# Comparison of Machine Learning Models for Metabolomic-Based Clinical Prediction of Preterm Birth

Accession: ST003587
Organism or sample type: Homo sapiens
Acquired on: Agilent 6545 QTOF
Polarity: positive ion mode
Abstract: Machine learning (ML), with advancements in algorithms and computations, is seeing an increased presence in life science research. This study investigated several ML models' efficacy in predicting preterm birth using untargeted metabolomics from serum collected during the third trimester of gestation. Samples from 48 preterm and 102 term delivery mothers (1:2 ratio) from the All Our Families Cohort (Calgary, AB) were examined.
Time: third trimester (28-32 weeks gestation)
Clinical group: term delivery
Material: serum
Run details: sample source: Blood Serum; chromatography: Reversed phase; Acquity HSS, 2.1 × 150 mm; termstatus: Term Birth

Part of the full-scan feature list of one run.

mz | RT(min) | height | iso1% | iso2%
195.583 | 8.62 | 1.5e3 | - | -
355.148 | 8.62 | 6.2e2 | - | -
315.155 | 8.62 | 5.7e2 | - | -
305.171 | 8.63 | 1.0e3 | - | -
142.976 | 8.64 | 1.1e3 | - | -
469.286 | 8.65 | 1.4e3 | 45 | -
272.293 | 8.65 | 6.6e2 | - | -
332.314 | 8.65 | 1.0e3 | - | -
317.134 | 8.66 | 1.2e3 | - | -
135.080 | 8.66 | 1.0e3 | - | -
593.869 | 8.66 | 8.0e2 | - | -
251.163 | 8.66 | 2.6e3 | 16 | -
350.985 | 8.66 | 1.3e3 | - | -
348.988 | 8.66 | 1.2e3 | - | -
523.301 | 8.66 | 1.2e3 | 33 | -
407.202 | 8.67 | 2.0e3 | 22 | -
239.125 | 8.67 | 1.2e3 | - | -
119.085 | 8.67 | 7.3e2 | - | -
373.254 | 8.67 | 3.5e3 | 17 | -
571.855 | 8.67 | 9.0e2 | 38 | -
417.223 | 8.67 | 8.8e2 | - | -
289.176 | 8.67 | 8.6e2 | - | -
165.572 | 8.67 | 7.8e2 | - | -
269.171 | 8.69 | 2.2e3 | 15 | -
571.354 | 8.69 | 1.5e3 | - | -
339.213 | 8.69 | 8.4e2 | - | -
184.590 | 8.70 | 1.8e3 | - | -
422.782 | 8.70 | 6.3e2 | - | -
337.197 | 8.70 | 6.3e2 | - | -
447.273 | 8.70 | 1.8e3 | 18 | -
271.189 | 8.70 | 1.3e3 | - | -
519.312 | 8.70 | 7.6e2 | - | -
345.202 | 8.71 | 2.6e3 | 19 | -
257.174 | 8.71 | 1.6e3 | - | -
334.257 | 8.71 | 9.7e2 | - | -
327.155 | 8.71 | 7.2e2 | - | -
316.187 | 8.71 | 3.3e3 | 21 | -
164.077 | 8.71 | 1.0e3 | - | -
373.152 | 8.71 | 5.9e2 | - | -
517.275 | 8.72 | 1.1e3 | 25 | -
447.774 | 8.72 | 8.3e2 | - | -
539.991 | 8.72 | 5.9e2 | - | -
361.257 | 8.72 | 3.3e3 | 20 | -
343.246 | 8.72 | 3.1e3 | 24 | -
200.106 | 8.72 | 1.9e3 | 23 | -
549.843 | 8.72 | 8.5e2 | - | -
475.286 | 8.72 | 7.9e2 | - | -
265.140 | 8.73 | 1.6e3 | - | -
330.299 | 8.73 | 1.0e3 | - | -
293.134 | 8.75 | 6.1e2 | - | -
403.247 | 8.75 | 2.9e3 | - | -
186.956 | 8.75 | 1.2e3 | - | -
363.176 | 8.75 | 1.1e3 | - | -
425.260 | 8.76 | 2.3e3 | 45 | -
235.166 | 8.76 | 1.2e3 | - | -
400.769 | 8.76 | 6.1e2 | - | -
510.641 | 8.76 | 5.9e2 | 89 | -
527.328 | 8.77 | 1.2e3 | 59 | -
379.170 | 8.77 | 5.8e2 | - | -
381.234 | 8.78 | 2.4e3 | 49 | -
495.965 | 8.78 | 8.5e2 | 65 | -
739.479 | 8.79 | 1.8e3 | - | -
783.505 | 8.79 | 7.7e2 | - | -
323.181 | 8.79 | 5.8e2 | - | -
329.228 | 8.80 | 3.1e3 | - | -
505.316 | 8.81 | 1.1e3 | 63 | -
407.181 | 8.81 | 8.6e2 | - | -
398.240 | 8.81 | 3.4e3 | 21 | -
369.226 | 8.81 | 2.8e3 | 19 | -
224.604 | 8.81 | 1.3e3 | - | -
386.252 | 8.81 | 1.2e3 | 32 | -
403.748 | 8.81 | 1.2e3 | - | -
351.215 | 8.81 | 1.1e3 | - | -
295.152 | 8.81 | 7.4e2 | - | -
740.482 | 8.81 | 6.7e2 | - | -
490.289 | 8.81 | 6.0e2 | - | -
330.231 | 8.81 | 5.9e2 | - | -
481.290 | 8.81 | 5.8e2 | - | -
759.426 | 8.82 | 7.8e2 | 45 | -
313.165 | 8.82 | 5.8e2 | - | -
468.306 | 8.82 | 1.3e3 | - | -
414.282 | 8.82 | 7.6e2 | - | -
696.456 | 8.83 | 1.2e3 | - | -
163.585 | 8.83 | 1.8e3 | 18 | -
431.261 | 8.83 | 1.4e3 | - | -
412.319 | 8.84 | 2.4e3 | 28 | -
279.156 | 8.84 | 1.0e3 | - | -
331.141 | 8.85 | 7.6e2 | - | -
235.109 | 8.85 | 6.2e2 | - | -
777.393 | 8.85 | 3.3e3 | 34 | -
172.170 | 8.85 | 8.7e2 | - | -
695.453 | 8.86 | 3.7e3 | - | -
233.586 | 8.86 | 2.2e3 | 21 | -
254.100 | 8.86 | 1.7e3 | 30 | -
823.376 | 8.86 | 1.2e3 | 45 | -
339.213 | 8.86 | 4.0e3 | 16 | -
432.250 | 8.86 | 1.5e3 | 30 | -
795.358 | 8.86 | 9.7e2 | 44 | -
404.218 | 8.86 | 7.8e2 | - | -
181.075 | 8.86 | 6.2e2 | - | -
160.562 | 8.87 | 9.6e2 | - | -
483.302 | 8.87 | 8.7e2 | - | -
586.359 | 8.88 | 7.3e2 | - | -
666.413 | 8.89 | 8.1e2 | - | -
652.430 | 8.91 | 1.5e3 | - | -
564.346 | 8.91 | 1.0e3 | 62 | -
646.471 | 8.91 | 6.5e2 | 38 | -
157.084 | 8.92 | 8.7e2 | - | -
319.187 | 8.92 | 1.7e3 | - | -
247.166 | 8.92 | 1.7e3 | - | -
335.182 | 8.92 | 1.1e3 | - | -
251.198 | 8.92 | 1.0e3 | - | -
449.212 | 8.92 | 9.7e2 | - | -
267.155 | 8.92 | 8.9e2 | - | -
363.213 | 8.92 | 5.9e2 | - | -
296.160 | 8.93 | 8.6e2 | - | -
335.145 | 8.93 | 7.1e2 | - | -
542.835 | 8.93 | 6.8e2 | - | -
294.205 | 8.93 | 6.3e2 | - | -
359.219 | 8.93 | 1.9e3 | 19 | -
305.171 | 8.93 | 5.9e2 | - | -
285.106 | 8.94 | 2.0e3 | - | -
289.137 | 8.94 | 1.6e3 | - | -
644.401 | 8.94 | 9.0e2 | 66 | -
257.115 | 8.94 | 5.9e2 | - | -
226.951 | 8.94 | 2.7e3 | - | -
299.081 | 8.94 | 2.5e3 | 17 | -
569.328 | 8.94 | 1.7e3 | 30 | -
380.255 | 8.94 | 1.4e3 | 32 | -
90.976 | 8.94 | 1.4e3 | - | -
197.085 | 8.94 | 1.4e3 | - | -
297.109 | 8.94 | 1.3e3 | - | -
244.128 | 8.94 | 1.1e3 | - | -
501.175 | 8.94 | 9.4e2 | - | -
317.171 | 8.94 | 7.7e2 | - | -
396.240 | 8.94 | 6.7e2 | - | -
483.254 | 8.94 | 6.7e2 | - | -
299.105 | 8.94 | 6.2e2 | - | -
351.177 | 8.94 | 5.7e2 | - | -
353.132 | 8.95 | 1.9e3 | - | -
238.110 | 8.95 | 1.7e3 | - | -
203.101 | 8.95 | 1.2e3 | - | -
243.090 | 8.95 | 7.3e2 | - | -
519.253 | 8.95 | 6.3e2 | - | -
271.086 | 8.96 | 1.7e3 | 16 | -
327.192 | 8.96 | 1.7e3 | 21 | -
278.208 | 8.96 | 1.6e3 | 19 | -
241.176 | 8.96 | 2.6e3 | 18 | -
447.195 | 8.96 | 1.8e3 | - | -
319.150 | 8.96 | 1.1e3 | - | -
357.202 | 8.96 | 9.9e2 | - | -
235.166 | 8.96 | 8.7e2 | - | -
341.156 | 8.96 | 7.7e2 | - | -
284.116 | 8.96 | 7.6e2 | - | -
353.192 | 8.97 | 1.2e3 | - | -
420.257 | 8.97 | 9.1e2 | - | -
602.445 | 8.97 | 9.0e2 | - | -
465.207 | 8.97 | 6.8e2 | - | -
341.132 | 8.97 | 5.9e2 | - | -
297.145 | 8.97 | 4.3e3 | 16 | -
465.244 | 8.97 | 1.4e3 | 25 | -
645.322 | 8.97 | 8.5e2 | 38 | -
623.340 | 8.97 | 6.9e2 | - | -
520.821 | 8.98 | 1.2e3 | 33 | -
209.190 | 8.98 | 1.8e3 | 17 | -
622.889 | 8.98 | 6.8e2 | - | -
505.179 | 8.98 | 5.9e2 | - | -
518.325 | 8.99 | 9.2e2 | - | -
191.179 | 8.99 | 7.2e2 | - | -
517.843 | 8.99 | 6.8e2 | - | -
458.251 | 8.99 | 6.4e2 | - | -
281.137 | 9.00 | 1.1e3 | - | -
135.080 | 9.00 | 9.8e2 | - | -
622.388 | 9.00 | 9.0e2 | - | -
274.179 | 9.00 | 7.7e2 | - | -
91.054 | 9.00 | 6.0e2 | - | -
119.085 | 9.01 | 3.0e3 | 11 | -
227.083 | 9.01 | 2.6e3 | 30 | -
846.440 | 9.01 | 2.1e3 | 50 | -
234.148 | 9.01 | 2.1e3 | - | -
867.369 | 9.01 | 9.0e2 | 55 | -
247.596 | 9.02 | 1.3e3 | 24 | -
285.203 | 9.02 | 7.8e2 | - | -
363.176 | 9.02 | 6.1e2 | - | -
490.289 | 9.02 | 3.8e3 | 25 | -
253.631 | 9.03 | 2.4e3 | 32 | -
495.829 | 9.03 | 9.8e2 | - | -
393.221 | 9.03 | 3.6e3 | 15 | -
520.320 | 9.03 | 1.9e3 | - | -
295.189 | 9.03 | 7.2e2 | - | -
310.234 | 9.04 | 1.0e3 | - | -
496.331 | 9.04 | 6.7e2 | - | -
224.604 | 9.05 | 1.5e3 | 25 | -
542.332 | 9.05 | 1.3e3 | - | -
569.328 | 9.05 | 6.2e2 | - | -
369.226 | 9.06 | 3.9e3 | 21 | -
186.185 | 9.06 | 1.6e3 | - | -
558.419 | 9.06 | 1.0e3 | - | -
600.374 | 9.06 | 9.3e2 | 62 | -
204.090 | 9.06 | 6.9e2 | - | -
530.323 | 9.06 | 5.9e2 | - | -
498.307 | 9.06 | 2.9e3 | 51 | -
212.200 | 9.06 | 5.9e2 | - | -
465.303 | 9.06 | 5.7e2 | - | -
239.161 | 9.07 | 9.2e2 | - | -
247.166 | 9.07 | 1.9e3 | 14 | -
473.816 | 9.07 | 1.1e3 | 51 | -
476.294 | 9.08 | 3.8e3 | 52 | -
121.088 | 9.08 | 8.6e2 | - | -
578.863 | 9.08 | 5.8e2 | - | -
224.143 | 9.08 | 1.1e3 | - | -
177.146 | 9.09 | 6.7e2 | - | -
191.162 | 9.09 | 6.4e2 | - | -
451.803 | 9.09 | 1.4e3 | - | -
578.361 | 9.09 | 8.3e2 | - | -
455.284 | 9.09 | 7.1e2 | - | -
443.290 | 9.09 | 7.0e2 | - | -
122.096 | 9.10 | 1.2e3 | - | -
514.393 | 9.11 | 1.0e3 | 31 | -
556.348 | 9.11 | 9.3e2 | - | -
269.078 | 9.12 | 1.1e3 | - | -
335.181 | 9.12 | 8.7e2 | - | -
96.960 | 9.12 | 7.3e2 | - | -
335.218 | 9.12 | 6.2e2 | - | -
274.179 | 9.13 | 2.8e3 | 17 | -
197.593 | 9.13 | 6.1e2 | - | -
307.223 | 9.13 | 1.2e3 | - | -
276.194 | 9.14 | 6.3e2 | - | -
516.304 | 9.15 | 8.3e2 | 36 | -
494.322 | 9.15 | 3.0e3 | 26 | -
421.277 | 9.15 | 6.7e2 | - | -
278.638 | 9.16 | 1.7e3 | - | -
497.270 | 9.16 | 1.0e3 | - | -
637.393 | 9.16 | 9.9e2 | 57 | -
266.638 | 9.17 | 7.6e2 | - | -
540.304 | 9.17 | 2.0e3 | 29 | -
279.192 | 9.17 | 9.5e2 | - | -
423.233 | 9.17 | 8.0e2 | - | -
452.305 | 9.17 | 7.1e2 | - | -
425.213 | 9.18 | 2.1e3 | 16 | -
430.292 | 9.18 | 7.5e2 | - | -
335.160 | 9.18 | 3.4e3 | 19 | 15
429.790 | 9.19 | 1.7e3 | - | -
534.335 | 9.19 | 7.2e2 | - | -
615.380 | 9.20 | 1.3e3 | 64 | -
470.367 | 9.20 | 9.2e2 | 34 | -
290.638 | 9.21 | 1.1e3 | - | -
564.304 | 9.21 | 1.0e3 | - | -
841.546 | 9.21 | 9.3e2 | - | -
542.322 | 9.22 | 3.5e3 | 26 | -
495.189 | 9.22 | 2.1e3 | 24 | -
797.521 | 9.22 | 1.9e3 | 44 | -
512.215 | 9.22 | 1.5e3 | 21 | -
324.141 | 9.22 | 1.4e3 | - | -
365.171 | 9.22 | 1.3e3 | - | -
235.167 | 9.22 | 1.0e3 | - | -
257.174 | 9.22 | 7.5e2 | - | -
410.757 | 9.22 | 2.2e3 | 31 | -
540.246 | 9.22 | 1.4e3 | 25 | -
501.197 | 9.22 | 6.9e2 | - | -
489.241 | 9.23 | 1.5e3 | 24 | -
931.374 | 9.23 | 8.6e2 | 37 | -
427.267 | 9.23 | 2.4e3 | 28 | -
483.225 | 9.23 | 1.8e3 | 24 | -
462.304 | 9.23 | 1.5e3 | 23 | -
319.186 | 9.23 | 1.4e3 | - | -
293.207 | 9.23 | 1.1e3 | - | -
498.189 | 9.23 | 8.7e2 | 49 | -
851.394 | 9.23 | 6.6e2 | 47 | -
408.279 | 9.24 | 6.1e2 | - | -
397.254 | 9.25 | 2.7e3 | 20 | -
593.367 | 9.25 | 2.0e3 | - | -
311.218 | 9.26 | 1.9e3 | 21 | -
511.286 | 9.26 | 1.6e3 | 23 | -
407.777 | 9.26 | 1.3e3 | - | -
590.889 | 9.26 | 6.4e2 | 65 | -
306.263 | 9.26 | 1.4e3 | - | -
325.175 | 9.27 | 6.3e2 | - | -
593.869 | 9.28 | 1.2e3 | - | -
399.264 | 9.28 | 6.2e2 | - | -
186.185 | 9.28 | 1.4e3 | - | -
452.275 | 9.28 | 6.9e2 | - | -
227.200 | 9.29 | 2.2e3 | 19 | -
317.171 | 9.29 | 7.8e2 | - | -
310.200 | 9.29 | 8.3e2 | - | -
753.495 | 9.30 | 4.3e3 | 30 | -
571.354 | 9.30 | 2.8e3 | - | -
381.260 | 9.30 | 1.5e3 | 23 | -
305.207 | 9.30 | 1.3e3 | - | -
568.876 | 9.30 | 9.2e2 | - | -
445.198 | 9.30 | 6.7e2 | - | -
279.098 | 9.30 | 2.5e3 | 21 | -
277.140 | 9.31 | 5.7e2 | - | -
388.744 | 9.31 | 1.9e3 | 27 | -
358.257 | 9.31 | 8.1e2 | - | -
385.764 | 9.31 | 6.2e2 | - | -
571.856 | 9.32 | 1.7e3 | 40 | -
748.539 | 9.32 | 6.5e2 | 47 | -
70.991 | 9.33 | 1.1e3 | - | -
547.365 | 9.34 | 7.1e2 | - | -
569.378 | 9.34 | 5.8e2 | - | -
423.197 | 9.34 | 2.8e3 | 22 | -
275.625 | 9.35 | 6.1e2 | - | -
651.409 | 9.35 | 5.6e2 | - | -
704.513 | 9.35 | 9.0e2 | - | -
104.106 | 9.35 | 5.7e2 | - | -
366.730 | 9.36 | 5.7e2 | - | -
549.341 | 9.36 | 4.2e3 | 50 | -
546.863 | 9.37 | 1.2e3 | - | -
354.226 | 9.38 | 3.1e3 | - | -
326.195 | 9.38 | 3.1e3 | - | -
365.171 | 9.38 | 1.1e3 | 25 | -
745.353 | 9.38 | 1.4e3 | 42 | -
347.123 | 9.38 | 6.2e2 | - | -
415.210 | 9.39 | 3.8e3 | 23 | -
335.161 | 9.39 | 3.3e3 | 20 | -
710.472 | 9.39 | 2.1e3 | - | -
366.229 | 9.39 | 1.4e3 | - | -
453.166 | 9.39 | 1.0e3 | - | -
194.575 | 9.39 | 5.9e2 | - | -
511.286 | 9.39 | 1.5e3 | 26 | -
460.268 | 9.39 | 1.1e3 | - | -
227.083 | 9.39 | 8.1e2 | - | -
851.395 | 9.39 | 7.6e2 | 42 | -
527.830 | 9.40 | 2.5e3 | - | -
524.850 | 9.40 | 1.6e3 | 55 | -
353.228 | 9.40 | 1.2e3 | - | -
355.231 | 9.40 | 6.7e2 | - | -
629.395 | 9.40 | 5.6e2 | - | -
329.207 | 9.41 | 2.5e3 | 18 | -
516.336 | 9.41 | 8.4e2 | 51 | -
439.263 | 9.43 | 7.2e2 | - | -
483.254 | 9.43 | 6.5e2 | - | -
439.228 | 9.43 | 2.6e3 | 18 | -
349.197 | 9.43 | 1.1e3 | - | -
298.200 | 9.44 | 1.1e3 | - | -
291.155 | 9.44 | 1.1e3 | - | -
276.195 | 9.44 | 7.1e2 | - | -
502.837 | 9.45 | 2.1e3 | - | -
466.615 | 9.45 | 8.1e2 | 61 | -
505.817 | 9.46 | 3.4e3 | - | -
367.208 | 9.46 | 1.1e3 | - | -
326.231 | 9.46 | 9.9e2 | - | -
481.290 | 9.46 | 6.2e2 | - | -
485.144 | 9.46 | 2.4e3 | 21 | -
305.207 | 9.46 | 8.9e2 | - | -
688.427 | 9.46 | 6.7e2 | 71 | -
281.173 | 9.47 | 7.8e2 | - | -
337.161 | 9.47 | 7.6e2 | - | -
478.291 | 9.47 | 1.5e3 | 31 | -
660.487 | 9.47 | 1.1e3 | - | -
503.339 | 9.47 | 1.0e3 | 44 | -
325.176 | 9.47 | 9.6e2 | - | -
265.108 | 9.47 | 8.1e2 | - | -
666.916 | 9.47 | 7.2e2 | 59 | -
513.244 | 9.48 | 1.8e3 | 30 | -
295.187 | 9.48 | 1.1e3 | - | -
484.305 | 9.49 | 1.3e3 | 29 | -
337.103 | 9.50 | 2.3e3 | 18 | -
506.318 | 9.50 | 1.2e3 | - | -
387.270 | 9.50 | 1.2e3 | 22 | -
472.813 | 9.50 | 6.7e2 | - | -
249.181 | 9.52 | 1.6e3 | - | -
472.311 | 9.52 | 1.1e3 | 44 | -
502.291 | 9.52 | 8.1e2 | - | -
480.824 | 9.52 | 2.2e3 | 19 | -
317.171 | 9.52 | 2.1e3 | 17 | -
368.113 | 9.52 | 1.4e3 | - | -
644.903 | 9.52 | 1.2e3 | - | -
370.111 | 9.52 | 9.2e2 | - | -
348.129 | 9.52 | 7.4e2 | - | -
346.131 | 9.53 | 1.2e3 | - | -
239.127 | 9.53 | 6.9e2 | - | -
451.939 | 9.53 | 6.4e2 | - | -
287.129 | 9.53 | 5.8e2 | - | -
280.649 | 9.53 | 5.8e2 | - | -
279.156 | 9.54 | 2.3e3 | - | -
359.218 | 9.54 | 9.6e2 | - | -
539.312 | 9.54 | 7.3e2 | 64 | -
287.631 | 9.54 | 7.0e2 | - | -
311.196 | 9.54 | 6.8e2 | - | -
627.297 | 9.54 | 6.7e2 | - | -
481.326 | 9.55 | 1.2e3 | - | -
288.633 | 9.55 | 1.1e3 | 59 | -
604.290 | 9.55 | 7.1e2 | - | -
610.306 | 9.55 | 6.7e2 | - | -
943.615 | 9.55 | 6.0e2 | - | -
437.264 | 9.55 | 6.4e2 | - | -
423.197 | 9.56 | 2.7e3 | 25 | -
504.304 | 9.56 | 1.2e3 | - | -
616.461 | 9.56 | 1.2e3 | 36 | -
482.322 | 9.56 | 2.9e3 | - | -
260.639 | 9.56 | 9.0e2 | 36 | -
200.200 | 9.56 | 8.1e2 | - | -
644.401 | 9.57 | 1.8e3 | 33 | -
357.277 | 9.57 | 8.9e2 | - | -
568.336 | 9.57 | 8.7e2 | 35 | -
641.923 | 9.57 | 7.6e2 | - | -
209.153 | 9.57 | 6.4e2 | - | -
566.319 | 9.59 | 2.7e3 | 35 | -
